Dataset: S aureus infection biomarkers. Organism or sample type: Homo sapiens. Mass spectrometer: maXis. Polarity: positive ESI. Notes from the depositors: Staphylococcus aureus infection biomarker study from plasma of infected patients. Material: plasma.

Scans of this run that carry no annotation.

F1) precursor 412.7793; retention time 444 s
m/z 86.0958, Int. 0.096
m/z 109.1017, Int. 0.045
m/z 124.9987, Int. 0.118
m/z 163.0174, Int. 0.239
m/z 167.0081, Int. 0.042
m/z 181.0272, Int. 0.048
m/z 184.0743, Int. 0.176
m/z 216.9463, Int. 0.041
m/z 216.9860, Int. 0.046
m/z 224.1091, Int. 0.050
m/z 319.1952, Int. 0.249
m/z 320.1978, Int. 0.109
m/z 321.2049, Int. 0.052
m/z 323.2251, Int. 0.047
m/z 337.2077, Int. 1.000
m/z 338.2072, Int. 0.186
m/z 339.2245, Int. 0.087
m/z 341.1997, Int. 0.045
m/z 341.2357, Int. 0.093
m/z 355.2184, Int. 0.085
m/z 357.2229, Int. 0.045
m/z 359.2499, Int. 0.102

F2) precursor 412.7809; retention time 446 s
m/z 86.0936, Int. 0.042
m/z 104.1030, Int. 0.057
m/z 125.0000, Int. 0.221
m/z 132.9827, Int. 0.042
m/z 151.1495, Int. 0.046
m/z 163.0143, Int. 0.180
m/z 184.0704, Int. 0.088
m/z 198.9664, Int. 0.071
m/z 216.9778, Int. 0.055
m/z 281.0809, Int. 0.040
m/z 319.1939, Int. 0.501
m/z 320.2003, Int. 0.082
m/z 323.2238, Int. 0.055
m/z 337.1425, Int. 0.059
m/z 337.2052, Int. 1.000
m/z 338.2104, Int. 0.256
m/z 339.2226, Int. 0.172
m/z 341.1917, Int. 0.049
m/z 341.2396, Int. 0.049
m/z 355.2127, Int. 0.095
m/z 359.2447, Int. 0.086

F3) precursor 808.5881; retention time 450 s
m/z 146.9812, Int. 0.191
m/z 184.0731, Int. 1.000
m/z 185.0764, Int. 0.040
m/z 603.5390, Int. 0.056
m/z 625.5200, Int. 0.121
m/z 626.5273, Int. 0.053
m/z 749.5154, Int. 0.084
m/z 750.5132, Int. 0.042
m/z 808.5870, Int. 0.111

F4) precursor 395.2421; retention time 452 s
m/z 105.0534, Int. 0.030
m/z 113.0660, Int. 0.032
m/z 141.0550, Int. 0.044
m/z 149.0159, Int. 0.030
m/z 184.0740, Int. 0.295
m/z 264.2697, Int. 0.107
m/z 285.1721, Int. 0.043
m/z 286.1820, Int. 0.033
m/z 303.1876, Int. 0.119
m/z 304.1883, Int. 0.040
m/z 337.2049, Int. 0.039
m/z 339.1703, Int. 0.039
m/z 393.2365, Int. 0.037
m/z 395.2409, Int. 1.000

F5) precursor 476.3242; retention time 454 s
m/z 121.0649, Int. 0.218
m/z 123.0841, Int. 0.099
m/z 149.0577, Int. 0.267
m/z 151.0748, Int. 0.339
m/z 167.0704, Int. 0.460
m/z 177.0519, Int. 0.140
m/z 181.0861, Int. 0.286
m/z 184.0703, Int. 0.091
m/z 193.0509, Int. 0.115
m/z 195.0672, Int. 1.000
m/z 196.0627, Int. 0.110
m/z 197.0761, Int. 0.106
m/z 209.0785, Int. 0.171
m/z 213.0766, Int. 0.167
m/z 221.0466, Int. 0.214
m/z 223.0586, Int. 0.697
m/z 223.1336, Int. 0.156
m/z 227.0926, Int. 0.125
m/z 241.0688, Int. 0.234
m/z 251.1305, Int. 0.266
m/z 253.0718, Int. 0.136
m/z 255.0863, Int. 0.327

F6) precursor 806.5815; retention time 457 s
m/z 146.9808, Int. 0.208
m/z 184.0732, Int. 1.000
m/z 603.5398, Int. 0.073
m/z 625.5198, Int. 0.122
m/z 749.5163, Int. 0.087

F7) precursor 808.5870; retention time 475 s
m/z 146.9809, Int. 0.321
m/z 184.0730, Int. 1.000
m/z 603.5389, Int. 0.088
m/z 625.5208, Int. 0.186
m/z 626.5211, Int. 0.075
m/z 749.5125, Int. 0.117
m/z 750.5166, Int. 0.058
m/z 808.5865, Int. 0.142

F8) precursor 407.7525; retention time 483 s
m/z 86.0970, Int. 0.076
m/z 124.9990, Int. 0.071
m/z 130.9996, Int. 0.093
m/z 157.0170, Int. 0.069
m/z 163.0146, Int. 0.209
m/z 174.9900, Int. 0.097
m/z 181.0535, Int. 0.052
m/z 184.0731, Int. 1.000
m/z 185.0018, Int. 0.043
m/z 186.9894, Int. 0.043
m/z 189.0028, Int. 0.139
m/z 190.9995, Int. 0.042
m/z 199.0250, Int. 0.054
m/z 203.0188, Int. 0.049
m/z 209.0362, Int. 0.041
m/z 262.2548, Int. 0.079
m/z 264.2684, Int. 0.300
m/z 265.2758, Int. 0.041
m/z 333.1450, Int. 0.052
m/z 334.1745, Int. 0.045
m/z 336.1912, Int. 0.056
m/z 355.1962, Int. 0.044

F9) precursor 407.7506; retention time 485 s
m/z 86.0967, Int. 0.112
m/z 124.9978, Int. 0.148
m/z 156.9966, Int. 0.058
m/z 163.0154, Int. 0.144
m/z 171.0312, Int. 0.064
m/z 174.9899, Int. 0.130
m/z 176.9869, Int. 0.040
m/z 184.0734, Int. 1.000
m/z 185.0096, Int. 0.107
m/z 185.0777, Int. 0.050
m/z 186.9991, Int. 0.042
m/z 189.0023, Int. 0.103
m/z 199.0259, Int. 0.045
m/z 253.0710, Int. 0.040
m/z 262.2527, Int. 0.101
m/z 264.2704, Int. 0.197
m/z 265.2719, Int. 0.048
m/z 354.1878, Int. 0.042

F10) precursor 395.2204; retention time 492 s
m/z 126.9675, Int. 0.168
m/z 130.9989, Int. 0.229
m/z 143.0020, Int. 0.159
m/z 148.9614, Int. 0.230
m/z 153.0193, Int. 0.132
m/z 157.0139, Int. 0.226
m/z 158.9952, Int. 0.220
m/z 167.0360, Int. 0.146
m/z 173.0095, Int. 0.170
m/z 174.9895, Int. 1.000
m/z 176.9879, Int. 0.143
m/z 177.0070, Int. 0.182
m/z 181.0494, Int. 0.141
m/z 184.0736, Int. 0.342
m/z 184.9837, Int. 0.252
m/z 185.0127, Int. 0.191
m/z 189.0033, Int. 0.895
m/z 191.0002, Int. 0.252
m/z 199.0322, Int. 0.157
m/z 203.0207, Int. 0.228
m/z 264.2666, Int. 0.150
m/z 313.1664, Int. 0.148

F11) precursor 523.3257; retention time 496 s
m/z 93.0696, Int. 0.009
m/z 104.1027, Int. 0.012
m/z 119.0865, Int. 0.014
m/z 125.0025, Int. 0.009
m/z 137.0951, Int. 0.012
m/z 149.0633, Int. 0.014
m/z 177.1214, Int. 0.010
m/z 184.0725, Int. 0.134
m/z 187.0290, Int. 0.010
m/z 195.0656, Int. 0.010
m/z 205.1590, Int. 0.009
m/z 245.2202, Int. 0.010
m/z 344.2706, Int. 0.010
m/z 393.1800, Int. 0.010
m/z 411.2079, Int. 0.010
m/z 465.2527, Int. 0.010
m/z 466.2518, Int. 0.014
m/z 467.2657, Int. 0.067
m/z 468.2715, Int. 0.014
m/z 469.2734, Int. 0.016
m/z 521.3192, Int. 0.065
m/z 523.3267, Int. 1.000

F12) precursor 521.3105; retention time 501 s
m/z 149.0614, Int. 0.012
m/z 150.0631, Int. 0.008
m/z 151.0743, Int. 0.021
m/z 167.0683, Int. 0.024
m/z 169.0491, Int. 0.027
m/z 184.0724, Int. 0.019
m/z 195.0639, Int. 0.048
m/z 196.0694, Int. 0.016
m/z 197.0778, Int. 0.012
m/z 213.0764, Int. 0.025
m/z 221.0436, Int. 0.020
m/z 222.0503, Int. 0.010
m/z 223.0611, Int. 0.036
m/z 241.0697, Int. 0.036
m/z 242.0756, Int. 0.016
m/z 251.1322, Int. 0.009
m/z 297.1332, Int. 0.009
m/z 409.1857, Int. 0.014
m/z 465.2467, Int. 0.140
m/z 466.2523, Int. 0.023
m/z 467.2700, Int. 0.019
m/z 521.3098, Int. 1.000

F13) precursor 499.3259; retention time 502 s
m/z 149.0588, Int. 0.073
m/z 151.0380, Int. 0.196
m/z 167.0717, Int. 0.092
m/z 169.0482, Int. 0.071
m/z 179.0341, Int. 0.785
m/z 180.0342, Int. 0.088
m/z 193.0482, Int. 0.197
m/z 195.0650, Int. 0.136
m/z 197.0852, Int. 0.041
m/z 211.0589, Int. 0.108
m/z 221.0446, Int. 1.000
m/z 222.0463, Int. 0.152
m/z 223.0596, Int. 0.134
m/z 241.0704, Int. 0.095
m/z 497.3023, Int. 0.067

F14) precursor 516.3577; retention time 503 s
m/z 123.0782, Int. 0.068
m/z 149.0548, Int. 0.084
m/z 151.0393, Int. 0.062
m/z 151.0762, Int. 0.270
m/z 165.0567, Int. 0.064
m/z 167.0683, Int. 0.190
m/z 169.0493, Int. 0.142
m/z 169.0833, Int. 0.089
m/z 179.0343, Int. 0.271
m/z 179.0708, Int. 0.157
m/z 193.0478, Int. 0.166
m/z 195.0666, Int. 0.545
m/z 196.0695, Int. 0.102
m/z 197.0833, Int. 0.227
m/z 211.0597, Int. 0.125
m/z 213.0787, Int. 0.174
m/z 221.0459, Int. 1.000
m/z 222.0489, Int. 0.082
m/z 223.0619, Int. 0.406
m/z 223.1369, Int. 0.059
m/z 241.0712, Int. 0.429
m/z 242.0817, Int. 0.054

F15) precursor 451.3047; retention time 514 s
m/z 107.0841, Int. 0.044
m/z 183.9902, Int. 0.044
m/z 184.0733, Int. 0.146
m/z 188.0401, Int. 0.044
m/z 189.1662, Int. 0.044
m/z 279.1546, Int. 0.041
m/z 339.1799, Int. 0.078
m/z 395.2329, Int. 0.050
m/z 415.3620, Int. 0.038
m/z 449.2979, Int. 0.066
m/z 451.3038, Int. 1.000

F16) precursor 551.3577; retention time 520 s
m/z 165.0912, Int. 0.206
m/z 166.0949, Int. 0.049
m/z 184.0629, Int. 0.019
m/z 184.0787, Int. 0.026
m/z 225.0479, Int. 0.024
m/z 355.0764, Int. 0.019
m/z 437.2127, Int. 0.020
m/z 495.2886, Int. 0.048
m/z 496.3010, Int. 0.039
m/z 549.3450, Int. 0.149
m/z 551.3580, Int. 1.000

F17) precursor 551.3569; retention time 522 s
m/z 95.0834, Int. 0.018
m/z 165.0902, Int. 0.076
m/z 166.0932, Int. 0.024
m/z 184.0683, Int. 0.029
m/z 226.0402, Int. 0.015
m/z 264.2635, Int. 0.022
m/z 437.2129, Int. 0.021
m/z 476.7868, Int. 0.016
m/z 493.2744, Int. 0.038
m/z 494.2893, Int. 0.019
m/z 495.2892, Int. 0.082
m/z 496.2968, Int. 0.015
m/z 549.3420, Int. 0.157
m/z 551.3558, Int. 1.000

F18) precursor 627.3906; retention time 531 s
m/z 161.0591, Int. 0.043
m/z 221.0796, Int. 0.087
m/z 223.0587, Int. 0.115
m/z 225.0375, Int. 0.041
m/z 227.0312, Int. 0.038
m/z 249.0736, Int. 0.115
m/z 277.1406, Int. 0.073
m/z 293.0669, Int. 0.043
m/z 299.0609, Int. 0.051
m/z 300.0740, Int. 0.038
m/z 305.1425, Int. 0.046
m/z 355.0725, Int. 0.092
m/z 356.0719, Int. 0.047
m/z 359.0267, Int. 0.062
m/z 571.3491, Int. 0.040
m/z 624.0370, Int. 0.148
m/z 625.0329, Int. 0.047
m/z 625.3735, Int. 0.157
m/z 627.3900, Int. 1.000

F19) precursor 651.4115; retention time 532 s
m/z 125.0014, Int. 0.015
m/z 184.0728, Int. 0.251
m/z 185.0777, Int. 0.059
m/z 186.0759, Int. 0.014
m/z 521.2695, Int. 0.016
m/z 593.3440, Int. 0.012
m/z 595.3452, Int. 0.040
m/z 596.3610, Int. 0.034
m/z 649.3950, Int. 0.071
m/z 651.4114, Int. 1.000

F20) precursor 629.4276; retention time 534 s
m/z 147.0801, Int. 0.126
m/z 161.0568, Int. 0.163
m/z 175.0740, Int. 0.281
m/z 203.0690, Int. 0.823
m/z 204.0718, Int. 0.118
m/z 205.0819, Int. 0.111
m/z 207.0668, Int. 0.143
m/z 221.0805, Int. 0.792
m/z 231.0661, Int. 0.181
m/z 249.0754, Int. 0.606
m/z 249.1489, Int. 0.294
m/z 263.1280, Int. 0.133
m/z 267.0873, Int. 0.231
m/z 277.1433, Int. 1.000
m/z 293.0692, Int. 0.143
m/z 295.0812, Int. 0.196
m/z 305.1429, Int. 0.499
m/z 323.1509, Int. 0.153
m/z 351.2137, Int. 0.223
m/z 379.2096, Int. 0.299
m/z 627.2707, Int. 0.151
m/z 627.3835, Int. 0.195

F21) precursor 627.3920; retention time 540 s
m/z 94.0661, Int. 0.033
m/z 133.1002, Int. 0.042
m/z 184.0785, Int. 0.050
m/z 203.0732, Int. 0.048
m/z 235.0981, Int. 0.033
m/z 267.0916, Int. 0.031
m/z 277.0723, Int. 0.034
m/z 295.0876, Int. 0.033
m/z 299.0573, Int. 0.033
m/z 355.0952, Int. 0.030
m/z 359.0257, Int. 0.076
m/z 435.2600, Int. 0.032
m/z 542.0106, Int. 0.053
m/z 571.3199, Int. 0.043
m/z 572.3130, Int. 0.030
m/z 572.3398, Int. 0.038
m/z 624.0216, Int. 0.108
m/z 624.0452, Int. 0.115
m/z 625.3790, Int. 0.045
m/z 627.3879, Int. 1.000

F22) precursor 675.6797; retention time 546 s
m/z 97.1011, Int. 0.043
m/z 109.1000, Int. 0.055
m/z 114.0919, Int. 0.049
m/z 121.0998, Int. 0.044
m/z 128.1070, Int. 0.046
m/z 135.1154, Int. 0.067
m/z 149.1319, Int. 0.079
m/z 156.1394, Int. 0.048
m/z 184.0733, Int. 1.000
m/z 185.0742, Int. 0.072
m/z 212.2017, Int. 0.045
m/z 303.3048, Int. 0.123
m/z 321.3181, Int. 0.191
m/z 322.3208, Int. 0.053
m/z 338.3455, Int. 0.634
m/z 339.3490, Int. 0.170

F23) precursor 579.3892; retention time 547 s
m/z 95.0871, Int. 0.011
m/z 155.0370, Int. 0.011
m/z 184.0715, Int. 0.010
m/z 393.1658, Int. 0.012
m/z 411.1927, Int. 0.013
m/z 457.3235, Int. 0.010
m/z 465.2496, Int. 0.071
m/z 466.2728, Int. 0.017
m/z 467.1845, Int. 0.015
m/z 467.2648, Int. 0.218
m/z 468.2616, Int. 0.027
m/z 521.3099, Int. 0.012
m/z 522.3226, Int. 0.013
m/z 523.3198, Int. 0.022
m/z 524.3267, Int. 0.018
m/z 577.3666, Int. 0.093
m/z 579.3882, Int. 1.000

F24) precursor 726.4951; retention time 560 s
m/z 165.0902, Int. 1.000
m/z 166.0930, Int. 0.104
m/z 298.1238, Int. 0.048
m/z 428.3641, Int. 0.118
m/z 429.3691, Int. 0.062

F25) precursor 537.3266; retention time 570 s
m/z 88.0744, Int. 0.052
m/z 103.1081, Int. 0.050
m/z 251.0405, Int. 0.050
m/z 253.0416, Int. 0.903
m/z 254.0460, Int. 0.197
m/z 256.2637, Int. 0.130
m/z 281.2944, Int. 0.153
m/z 282.2790, Int. 0.797
m/z 283.2445, Int. 0.053
m/z 283.2895, Int. 0.120
m/z 294.0217, Int. 0.053
m/z 299.3067, Int. 0.146
m/z 309.1060, Int. 1.000
m/z 310.1096, Int. 0.172
m/z 310.3131, Int. 0.074
m/z 311.2917, Int. 0.058
m/z 363.1726, Int. 0.092
m/z 365.1654, Int. 0.567
m/z 366.1793, Int. 0.181
m/z 421.2308, Int. 0.163
m/z 422.2383, Int. 0.064
m/z 499.2733, Int. 0.178

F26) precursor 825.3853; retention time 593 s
m/z 133.0859, Int. 0.052
m/z 145.0711, Int. 0.051
m/z 147.0459, Int. 0.170
m/z 184.0731, Int. 1.000
m/z 185.0754, Int. 0.093
m/z 188.1016, Int. 0.047
m/z 191.0728, Int. 0.159
m/z 195.0540, Int. 0.055
m/z 233.1196, Int. 0.046
m/z 299.0655, Int. 0.048

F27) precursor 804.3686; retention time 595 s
m/z 145.0671, Int. 0.061
m/z 146.9836, Int. 0.165
m/z 147.0469, Int. 0.064
m/z 177.1161, Int. 0.057
m/z 184.0707, Int. 1.000
m/z 185.0768, Int. 0.104
m/z 189.0942, Int. 0.064
m/z 226.0342, Int. 0.050
m/z 355.0678, Int. 0.073
m/z 623.5043, Int. 0.139
m/z 624.5700, Int. 0.059
m/z 625.5193, Int. 0.051
m/z 747.4885, Int. 0.071
m/z 748.5590, Int. 0.067
m/z 749.5005, Int. 0.045
m/z 804.3669, Int. 0.204

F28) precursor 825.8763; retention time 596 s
m/z 147.0456, Int. 0.154
m/z 177.1087, Int. 0.094
m/z 184.0727, Int. 1.000
m/z 185.0737, Int. 0.076
m/z 188.1018, Int. 0.040
m/z 189.0948, Int. 0.085
m/z 191.0725, Int. 0.095

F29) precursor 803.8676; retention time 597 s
m/z 145.0677, Int. 0.135
m/z 146.9816, Int. 0.074
m/z 147.0460, Int. 0.115
m/z 149.0401, Int. 0.044
m/z 167.0551, Int. 0.050
m/z 184.0732, Int. 1.000
m/z 185.0753, Int. 0.067
m/z 189.0901, Int. 0.058
m/z 191.0732, Int. 0.057
m/z 225.0375, Int. 0.041
m/z 355.0722, Int. 0.078
m/z 623.5024, Int. 0.101
m/z 624.5042, Int. 0.052
m/z 624.5666, Int. 0.047
m/z 748.4892, Int. 0.052

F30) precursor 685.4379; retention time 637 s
m/z 241.1131, Int. 0.020
m/z 685.4382, Int. 1.000

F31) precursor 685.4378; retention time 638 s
m/z 241.1196, Int. 0.011
m/z 685.4388, Int. 1.000

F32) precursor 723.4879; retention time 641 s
m/z 439.2048, Int. 0.130
m/z 495.2678, Int. 0.619
m/z 496.2672, Int. 0.146
m/z 551.3293, Int. 0.519
m/z 552.3352, Int. 0.221
m/z 607.3913, Int. 0.307
m/z 608.3981, Int. 0.120
m/z 663.4556, Int. 0.157
m/z 664.4572, Int. 0.073
m/z 685.4387, Int. 1.000
m/z 686.4432, Int. 0.215

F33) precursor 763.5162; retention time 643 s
m/z 101.0684, Int. 0.208
m/z 144.5791, Int. 0.053
m/z 184.0718, Int. 1.000
m/z 185.0796, Int. 0.111

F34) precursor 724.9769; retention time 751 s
m/z 582.0206, Int. 0.122
m/z 602.0254, Int. 0.107
m/z 622.0323, Int. 0.068
m/z 637.9468, Int. 0.056
m/z 663.9523, Int. 0.069
m/z 681.9587, Int. 0.186
m/z 683.9487, Int. 0.238
m/z 685.9503, Int. 0.117
m/z 701.8745, Int. 0.054
m/z 701.9637, Int. 1.000
m/z 702.9670, Int. 0.135
m/z 703.9567, Int. 0.362
m/z 704.9529, Int. 0.072
m/z 711.9611, Int. 0.223
m/z 713.9507, Int. 0.120
m/z 724.9708, Int. 0.054
